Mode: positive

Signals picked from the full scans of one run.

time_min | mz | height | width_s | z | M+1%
0.70 | 223.992 | 2.7e2 | 4 | - | -
0.70 | 182.964 | 2.6e2 | 4 | - | -
0.70 | 200.977 | 1.6e2 | 3 | - | -
0.70 | 671.843 | 1.0e2 | 3 | - | -
0.70 | 299.907 | 1.0e2 | 4 | - | -
0.70 | 151.037 | 1.0e2 | 4 | - | -
0.70 | 268.953 | 8.8e1 | 2 | - | -
0.70 | 640.893 | 8.0e1 | 3 | - | -
0.70 | 382.934 | 7.0e1 | 3 | - | -
0.70 | 384.937 | 7.0e1 | 3 | - | -
0.71 | 213.918 | 3.3e2 | 4 | - | -
0.71 | 254.945 | 2.5e2 | 3 | - | -
0.71 | 111.012 | 2.2e2 | 5 | - | -
0.71 | 112.009 | 2.1e2 | 4 | - | -
0.71 | 114.989 | 1.2e2 | 4 | - | -
0.71 | 231.929 | 1.2e2 | 3 | - | -
0.71 | 128.021 | 1.2e2 | 5 | - | -
0.71 | 244.875 | 1.0e2 | 3 | - | -
0.71 | 225.993 | 1.0e2 | 4 | - | -
0.71 | 413.887 | 1.0e2 | 3 | - | -
0.71 | 184.963 | 9.3e1 | 4 | - | -
0.71 | 214.920 | 9.2e1 | 3 | - | -
0.71 | 183.965 | 8.6e1 | 3 | - | -
0.71 | 255.947 | 8.2e1 | 4 | - | -
0.71 | 285.902 | 6.7e1 | 2 | - | -
0.71 | 117.947 | 6.5e1 | 4 | - | -
0.72 | 140.962 | 3.7e2 | 4 | - | -
0.72 | 129.040 | 9.5e1 | 5 | - | -
0.73 | 112.969 | 1.4e2 | 4 | - | -
0.77 | 862.613 | 1.1e2 | 3 | - | -
0.77 | 610.724 | 1.1e2 | 3 | - | -
0.77 | 948.573 | 1.0e2 | 4 | - | -
0.77 | 1030.544 | 9.5e1 | 2 | - | -
0.77 | 696.690 | 7.9e1 | 2 | - | -
0.77 | 1165.471 | 7.5e1 | 3 | - | -
0.78 | 526.760 | 3.1e2 | 2 | - | -
0.78 | 710.663 | 2.6e2 | 3 | - | -
0.78 | 626.700 | 2.6e2 | 3 | - | -
0.78 | 442.803 | 2.4e2 | 3 | - | -
0.78 | 274.878 | 2.3e2 | 3 | - | -
0.78 | 878.581 | 2.0e2 | 3 | - | -
0.78 | 962.547 | 1.9e2 | 3 | 1 | 33
0.78 | 880.588 | 1.8e2 | 3 | - | -
0.78 | 1048.510 | 1.5e2 | 2 | - | -
0.78 | 528.761 | 1.5e2 | 3 | - | -
0.78 | 294.851 | 1.1e2 | 4 | - | -
0.78 | 1134.471 | 9.9e1 | 3 | - | -
0.78 | 1214.447 | 9.9e1 | 3 | - | -
0.78 | 1300.397 | 9.4e1 | 3 | - | -
0.78 | 190.915 | 8.6e1 | 2 | - | -
0.78 | 358.839 | 8.4e1 | 2 | - | -
0.78 | 612.722 | 7.6e1 | 2 | - | -
0.78 | 1284.431 | 6.9e1 | 3 | - | -
0.78 | 1114.505 | 6.7e1 | 2 | - | -
0.78 | 1041.513 | 6.7e1 | 2 | - | -
0.79 | 290.846 | 3.0e3 | 3 | - | -
0.79 | 206.881 | 1.7e3 | 3 | - | -
0.79 | 542.733 | 1.5e3 | 3 | - | -
0.79 | 458.772 | 1.2e3 | 3 | 1 | 8
0.79 | 292.849 | 9.9e2 | 3 | - | -
0.79 | 544.733 | 8.2e2 | 4 | 1 | 8
0.79 | 716.620 | 2.9e2 | 2 | - | -
0.79 | 632.656 | 2.7e2 | 2 | - | -
0.79 | 794.621 | 2.3e2 | 3 | - | -
0.79 | 800.580 | 2.0e2 | 2 | - | -
0.79 | 712.660 | 1.9e2 | 3 | - | -
0.79 | 796.625 | 1.6e2 | 4 | - | -
0.79 | 462.770 | 1.1e2 | 3 | - | -
0.79 | 1216.436 | 1.0e2 | 3 | 1 | 55
0.79 | 1047.510 | 8.7e1 | 3 | - | -
0.79 | 882.581 | 7.9e1 | 3 | - | -
0.79 | 1090.486 | 7.6e1 | 2 | - | -
0.79 | 1302.394 | 7.1e1 | 2 | - | -
0.79 | 952.532 | 6.9e1 | 4 | - | -
0.79 | 1089.486 | 6.3e1 | 3 | - | -
0.79 | 122.923 | 1.1e3 | 4 | - | -
0.79 | 208.887 | 5.7e2 | 4 | - | -
0.79 | 124.926 | 2.2e2 | 4 | - | -
0.79 | 548.705 | 1.9e2 | 2 | - | -
0.79 | 628.701 | 1.8e2 | 3 | - | -
0.79 | 296.813 | 1.3e2 | 2 | - | -
0.79 | 864.610 | 9.3e1 | 3 | - | -
0.79 | 1038.514 | 7.7e1 | 3 | - | -
0.79 | 532.722 | 6.3e1 | 2 | - | -
0.80 | 212.847 | 2.2e2 | 6 | - | -
0.81 | 208.975 | 6.8e2 | 3 | - | -
0.81 | 222.991 | 5.1e2 | 2 | - | -
0.82 | 185.033 | 8.8e2 | 2 | - | -
0.82 | 104.102 | 6.5e2 | 3 | - | -
0.82 | 105.113 | 8.1e1 | 3 | - | -
0.83 | 484.711 | 1.5e2 | 2 | - | -
0.83 | 184.078 | 6.6e1 | 3 | - | -
0.84 | 147.077 | 4.0e2 | 4 | - | -
0.84 | 305.140 | 8.3e1 | 3 | - | -
0.85 | 130.047 | 4.8e2 | 5 | - | -
0.85 | 148.058 | 6.1e2 | 3 | - | -
0.85 | 102.056 | 1.3e2 | 4 | - | -
0.85 | 104.072 | 1.1e2 | 3 | - | -
0.88 | 219.029 | 1.9e2 | 4 | - | -
0.89 | 455.120 | 3.2e2 | 3 | - | -
